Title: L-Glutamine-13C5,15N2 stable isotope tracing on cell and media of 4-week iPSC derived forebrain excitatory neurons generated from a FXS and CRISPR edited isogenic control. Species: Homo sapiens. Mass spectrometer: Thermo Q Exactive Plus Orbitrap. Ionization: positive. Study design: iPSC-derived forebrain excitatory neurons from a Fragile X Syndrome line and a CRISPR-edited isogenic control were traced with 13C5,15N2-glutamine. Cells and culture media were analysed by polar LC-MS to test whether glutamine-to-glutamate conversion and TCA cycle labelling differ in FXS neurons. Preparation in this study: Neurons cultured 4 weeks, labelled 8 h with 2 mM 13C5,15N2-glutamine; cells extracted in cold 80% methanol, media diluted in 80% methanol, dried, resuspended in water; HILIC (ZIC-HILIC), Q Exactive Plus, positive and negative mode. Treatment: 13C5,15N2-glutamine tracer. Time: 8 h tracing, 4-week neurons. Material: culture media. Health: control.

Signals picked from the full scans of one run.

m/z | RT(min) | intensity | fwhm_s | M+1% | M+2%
131.118 | 4.47 | 5.8e5 | 10 | - | -
220.127 | 4.47 | 2.4e5 | 32 | - | -
220.133 | 4.47 | 1.8e5 | 61 | - | -
109.076 | 4.47 | 1.7e5 | 126 | - | -
114.128 | 4.47 | 1.1e5 | 162 | - | -
275.075 | 4.47 | 7.9e4 | 23 | - | -
159.077 | 4.47 | 6.6e4 | 25 | - | -
162.113 | 4.47 | 5.7e4 | 62 | - | -
188.038 | 4.47 | 5.5e4 | 19 | - | -
286.310 | 4.47 | 5.4e4 | 119 | - | -
121.076 | 4.47 | 4.8e4 | 13 | - | -
238.180 | 4.47 | 4.2e4 | 26 | - | -
167.154 | 4.47 | 4.2e4 | 25 | - | -
220.011 | 4.47 | 4.1e4 | 19 | - | -
117.091 | 4.47 | 3.6e4 | 16 | - | -
123.081 | 4.47 | 3.5e4 | 9 | - | -
221.116 | 4.49 | 2.3e5 | 39 | - | -
369.149 | 4.49 | 1.4e5 | 35 | - | -
267.077 | 4.49 | 6.8e4 | 33 | - | -
266.080 | 4.49 | 6.0e4 | 23 | - | -
593.133 | 4.49 | 5.7e4 | 10 | - | -
99.075 | 4.49 | 4.4e4 | 10 | - | -
173.129 | 4.49 | 4.2e4 | 48 | - | -
192.138 | 4.49 | 3.2e4 | 10 | - | -
210.134 | 4.52 | 4.1e5 | 22 | - | -
220.145 | 4.52 | 2.1e5 | 27 | - | -
115.070 | 4.52 | 1.0e5 | 35 | - | -
136.048 | 4.52 | 7.6e4 | 26 | - | -
244.104 | 4.52 | 6.0e4 | 36 | - | -
191.093 | 4.52 | 4.2e4 | 9 | - | -
88.113 | 4.54 | 2.9e5 | 20 | - | -
353.117 | 4.54 | 2.6e5 | 48 | - | -
220.097 | 4.54 | 6.0e4 | 7 | - | -
236.164 | 4.54 | 5.6e4 | 30 | - | -
142.061 | 4.54 | 4.6e4 | 14 | - | -
146.118 | 4.57 | 1.9e5 | 33 | - | -
405.199 | 4.57 | 9.2e4 | 78 | - | -
127.050 | 4.57 | 6.2e4 | 133 | - | -
240.142 | 4.57 | 4.3e4 | 26 | - | -
332.279 | 4.57 | 4.2e4 | 14 | - | -
195.113 | 4.57 | 4.2e4 | 19 | - | -
280.162 | 4.57 | 3.9e4 | 13 | - | -
531.408 | 4.57 | 3.8e4 | 17 | - | -
146.154 | 4.59 | 6.4e4 | 127 | - | -
81.070 | 4.59 | 4.7e4 | 14 | - | -
102.067 | 4.61 | 7.6e4 | 94 | - | -
101.116 | 4.61 | 7.6e4 | 160 | - | -
200.128 | 4.61 | 6.1e4 | 43 | - | -
227.085 | 4.61 | 5.8e4 | 33 | - | -
183.113 | 4.61 | 5.0e4 | 20 | - | -
221.149 | 4.64 | 2.7e5 | 33 | - | -
423.206 | 4.64 | 5.6e4 | 10 | - | -
161.082 | 4.66 | 4.6e4 | 33 | - | -
186.185 | 4.66 | 4.4e4 | 14 | - | -
237.087 | 4.69 | 4.8e5 | 14 | 16 | -
277.199 | 4.69 | 2.3e5 | 140 | - | -
129.139 | 4.69 | 1.7e5 | 32 | - | -
261.121 | 4.69 | 1.1e5 | 26 | - | -
340.259 | 4.69 | 8.6e4 | 90 | - | -
354.120 | 4.69 | 5.1e4 | 40 | - | -
91.095 | 4.69 | 4.6e4 | 20 | - | -
209.069 | 4.69 | 4.4e4 | 12 | - | -
244.098 | 4.71 | 5.0e5 | 38 | - | -
258.170 | 4.71 | 2.6e5 | 13 | - | -
182.081 | 4.71 | 1.4e5 | 14 | - | -
166.073 | 4.71 | 1.3e5 | 19 | - | -
136.076 | 4.71 | 1.3e5 | 45 | - | -
278.248 | 4.71 | 1.2e5 | 120 | - | -
209.096 | 4.71 | 8.9e4 | 7 | - | -
181.097 | 4.71 | 6.0e4 | 29 | - | -
97.076 | 4.73 | 5.9e5 | 10 | - | -
139.098 | 4.73 | 3.9e5 | 9 | - | -
267.174 | 4.73 | 3.9e5 | 43 | - | -
105.066 | 4.73 | 2.7e5 | 16 | - | -
241.155 | 4.73 | 2.5e5 | 40 | - | -
190.108 | 4.73 | 2.4e5 | 43 | - | -
121.078 | 4.73 | 1.4e5 | 6 | - | -
215.139 | 4.73 | 1.2e5 | 14 | - | -
259.069 | 4.73 | 8.4e4 | 14 | - | -
213.160 | 4.73 | 8.2e4 | 27 | - | -
330.039 | 4.73 | 6.6e4 | 19 | - | -
251.054 | 4.73 | 6.4e4 | 26 | - | -
85.029 | 4.73 | 5.7e4 | 33 | - | -
105.074 | 4.73 | 4.8e4 | 23 | - | -
150.064 | 4.73 | 4.7e4 | 22 | - | -
207.113 | 4.76 | 4.3e5 | 14 | - | -
175.098 | 4.76 | 1.0e5 | 48 | - | -
192.102 | 4.76 | 7.7e4 | 33 | - | -
298.115 | 4.76 | 6.5e4 | 12 | - | -
176.092 | 4.76 | 6.1e4 | 52 | - | -
310.216 | 4.76 | 5.8e4 | 23 | - | -
429.279 | 4.76 | 5.6e4 | 22 | - | -
285.124 | 4.76 | 5.2e4 | 9 | - | -
189.123 | 4.76 | 5.1e4 | 23 | - | -
141.077 | 4.76 | 3.9e4 | 19 | - | -
196.107 | 4.76 | 3.6e4 | 9 | - | -
210.050 | 4.78 | 5.9e5 | 17 | 11 | -
171.103 | 4.78 | 2.6e5 | 12 | - | -
260.072 | 4.78 | 2.1e5 | 36 | - | -
415.050 | 4.78 | 1.7e5 | 22 | - | -
561.084 | 4.78 | 1.1e5 | 14 | - | -
148.076 | 4.78 | 8.2e4 | 19 | - | -
105.070 | 4.78 | 7.7e4 | 12 | - | -
168.069 | 4.78 | 7.4e4 | 36 | - | -
119.073 | 4.78 | 6.6e4 | 14 | - | -
252.049 | 4.78 | 5.9e4 | 20 | - | -
585.111 | 4.78 | 5.5e4 | 12 | - | -
250.051 | 4.81 | 6.9e5 | 32 | - | -
149.060 | 4.81 | 5.0e5 | 17 | - | -
190.086 | 4.81 | 4.5e5 | 17 | - | -
374.024 | 4.81 | 4.4e5 | 22 | - | -
131.049 | 4.81 | 4.2e5 | 13 | 11 | -
223.119 | 4.81 | 3.8e5 | 52 | - | -
140.082 | 4.81 | 2.8e5 | 181 | - | -
91.055 | 4.81 | 2.7e5 | 20 | - | -
387.195 | 4.81 | 2.6e5 | 13 | 23 | -
167.084 | 4.81 | 2.1e5 | 13 | - | -
109.075 | 4.81 | 1.7e5 | 16 | - | -
387.271 | 4.81 | 1.4e5 | 22 | - | -
125.098 | 4.81 | 1.2e5 | 14 | - | -
681.094 | 4.81 | 1.0e5 | 19 | - | -
150.101 | 4.81 | 9.8e4 | 9 | - | -
703.076 | 4.81 | 9.6e4 | 14 | - | -
161.107 | 4.81 | 9.4e4 | 17 | - | -
226.024 | 4.81 | 9.3e4 | 19 | - | -
214.099 | 4.81 | 9.3e4 | 52 | - | -
245.101 | 4.81 | 9.3e4 | 32 | - | -
397.111 | 4.81 | 9.1e4 | 16 | - | -
108.056 | 4.81 | 8.4e4 | 19 | - | -
121.065 | 4.81 | 8.3e4 | 20 | - | -
216.070 | 4.81 | 8.3e4 | 14 | - | -
193.095 | 4.81 | 6.9e4 | 16 | - | -
140.126 | 4.81 | 6.8e4 | 55 | - | -
188.129 | 4.81 | 5.7e4 | 13 | - | -
725.057 | 4.81 | 4.8e4 | 17 | - | -
146.060 | 4.81 | 4.7e4 | 13 | - | -
168.102 | 4.81 | 4.5e4 | 14 | - | -
132.081 | 4.81 | 4.5e4 | 10 | - | -
133.064 | 4.81 | 4.1e4 | 26 | - | -
133.076 | 4.81 | 3.9e4 | 12 | - | -
107.049 | 4.83 | 3.6e5 | 14 | - | -
120.077 | 4.83 | 2.0e5 | 17 | - | -
121.078 | 4.83 | 1.7e5 | 7 | - | -
175.002 | 4.83 | 9.6e4 | 12 | - | -
79.042 | 4.83 | 9.3e4 | 166 | - | -
302.124 | 4.83 | 8.8e4 | 10 | - | -
120.090 | 4.83 | 7.9e4 | 10 | - | -
408.037 | 4.83 | 7.5e4 | 22 | - | -
212.085 | 4.83 | 7.4e4 | 17 | - | -
155.093 | 4.83 | 7.1e4 | 26 | - | -
186.222 | 4.83 | 5.6e4 | 75 | - | -
207.124 | 4.83 | 4.7e4 | 10 | - | -
178.036 | 4.83 | 4.7e4 | 25 | - | -
229.155 | 4.85 | 2.7e5 | 30 | - | -
659.113 | 4.85 | 1.7e5 | 17 | - | -
250.043 | 4.85 | 1.1e5 | 26 | - | -
389.997 | 4.85 | 1.1e5 | 20 | - | -
122.060 | 4.85 | 5.9e4 | 20 | - | -
152.107 | 4.85 | 5.8e4 | 30 | - | -
275.103 | 4.85 | 5.2e4 | 16 | - | -
102.047 | 4.85 | 5.1e4 | 13 | - | -
300.195 | 4.85 | 4.4e4 | 6 | - | -
428.276 | 4.88 | 2.1e5 | 36 | - | -
551.169 | 4.88 | 1.9e5 | 25 | - | -
284.197 | 4.88 | 1.6e5 | 46 | - | -
214.065 | 4.88 | 1.5e5 | 26 | - | -
294.155 | 4.88 | 1.3e5 | 17 | - | -
371.086 | 4.88 | 1.3e5 | 29 | - | -
113.054 | 4.88 | 1.2e5 | 20 | - | -
140.038 | 4.88 | 1.2e5 | 20 | - | -
339.264 | 4.88 | 9.0e4 | 35 | - | -
182.093 | 4.88 | 8.1e4 | 33 | - | -
166.065 | 4.88 | 7.8e4 | 12 | - | -
212.106 | 4.88 | 7.7e4 | 14 | - | -
132.121 | 4.88 | 6.3e4 | 22 | - | -
245.149 | 4.88 | 6.2e4 | 30 | - | -
154.134 | 4.88 | 6.1e4 | 52 | - | -
269.211 | 4.88 | 4.9e4 | 16 | - | -
159.028 | 4.90 | 4.3e5 | 14 | - | -
126.055 | 4.90 | 1.9e5 | 192 | - | -
182.104 | 4.90 | 1.3e5 | 13 | - | -
130.123 | 4.90 | 1.2e5 | 156 | - | -
112.112 | 4.90 | 1.1e5 | 52 | - | -
436.342 | 4.90 | 5.1e4 | 14 | - | -
156.991 | 4.90 | 5.0e4 | 13 | - | -
286.958 | 4.90 | 4.8e4 | 16 | - | -
73.077 | 4.93 | 6.9e5 | 27 | - | -
112.087 | 4.93 | 6.4e5 | 121 | - | -
124.087 | 4.93 | 4.1e5 | 250 | - | -
146.165 | 4.93 | 3.3e5 | 42 | - | -
89.108 | 4.93 | 2.9e5 | 160 | - | -
541.148 | 4.93 | 1.7e5 | 25 | - | -
250.080 | 4.93 | 1.3e5 | 13 | - | -
253.085 | 4.93 | 9.8e4 | 20 | - | -
113.048 | 4.93 | 8.9e4 | 13 | - | -
253.122 | 4.93 | 8.3e4 | 19 | - | -
154.123 | 4.93 | 8.1e4 | 45 | - | -
167.085 | 4.93 | 6.6e4 | 6 | - | -
165.077 | 4.93 | 6.0e4 | 26 | - | -
180.113 | 4.93 | 5.2e4 | 7 | - | -
